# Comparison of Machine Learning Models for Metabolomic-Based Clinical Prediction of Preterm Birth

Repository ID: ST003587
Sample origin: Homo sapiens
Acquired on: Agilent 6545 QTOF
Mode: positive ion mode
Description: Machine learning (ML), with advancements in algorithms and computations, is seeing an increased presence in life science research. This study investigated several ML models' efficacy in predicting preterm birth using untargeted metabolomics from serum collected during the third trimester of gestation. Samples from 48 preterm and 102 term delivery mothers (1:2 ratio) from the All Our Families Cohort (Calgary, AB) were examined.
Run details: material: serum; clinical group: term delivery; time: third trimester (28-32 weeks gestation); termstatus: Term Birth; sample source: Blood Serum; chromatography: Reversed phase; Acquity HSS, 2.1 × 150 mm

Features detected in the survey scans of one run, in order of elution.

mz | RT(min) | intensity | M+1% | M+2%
372.258 | 4.69 | 6.3e2 | - | -
225.110 | 4.70 | 2.3e3 | 14 | -
719.408 | 4.70 | 1.8e3 | 68 | -
286.237 | 4.70 | 1.6e3 | 19 | -
531.801 | 4.70 | 7.1e2 | 67 | -
727.909 | 4.70 | 5.9e2 | - | -
699.441 | 4.70 | 1.8e3 | 36 | -
350.225 | 4.70 | 1.2e3 | 36 | -
694.892 | 4.70 | 5.2e2 | - | -
400.219 | 4.70 | 5.0e2 | - | -
229.107 | 4.71 | 2.7e3 | 12 | -
217.143 | 4.71 | 2.0e3 | - | -
625.374 | 4.71 | 1.9e3 | - | -
728.413 | 4.71 | 1.6e3 | 59 | -
169.086 | 4.71 | 1.4e3 | - | -
283.151 | 4.71 | 1.4e3 | - | -
261.157 | 4.71 | 1.2e3 | 28 | -
678.396 | 4.71 | 1.2e3 | - | -
163.550 | 4.71 | 1.2e3 | - | -
189.051 | 4.71 | 7.3e2 | - | -
671.875 | 4.71 | 7.2e2 | 74 | -
697.425 | 4.71 | 6.3e2 | - | -
582.340 | 4.71 | 4.5e2 | - | -
143.118 | 4.71 | 1.0e3 | - | -
250.143 | 4.71 | 5.5e2 | - | -
291.081 | 4.71 | 5.0e2 | - | -
386.204 | 4.72 | 3.2e3 | 21 | -
471.737 | 4.72 | 1.4e3 | 64 | -
673.380 | 4.72 | 8.2e2 | - | -
364.222 | 4.72 | 6.2e2 | - | -
289.102 | 4.72 | 5.7e2 | - | -
143.036 | 4.72 | 5.4e2 | - | -
679.886 | 4.72 | 4.9e2 | 99 | -
335.136 | 4.72 | 1.9e3 | - | -
238.180 | 4.72 | 1.6e3 | - | -
211.131 | 4.72 | 1.0e3 | - | -
750.426 | 4.72 | 8.1e2 | 58 | -
727.411 | 4.72 | 7.6e2 | - | -
547.330 | 4.72 | 7.0e2 | - | -
103.054 | 4.72 | 6.9e2 | - | -
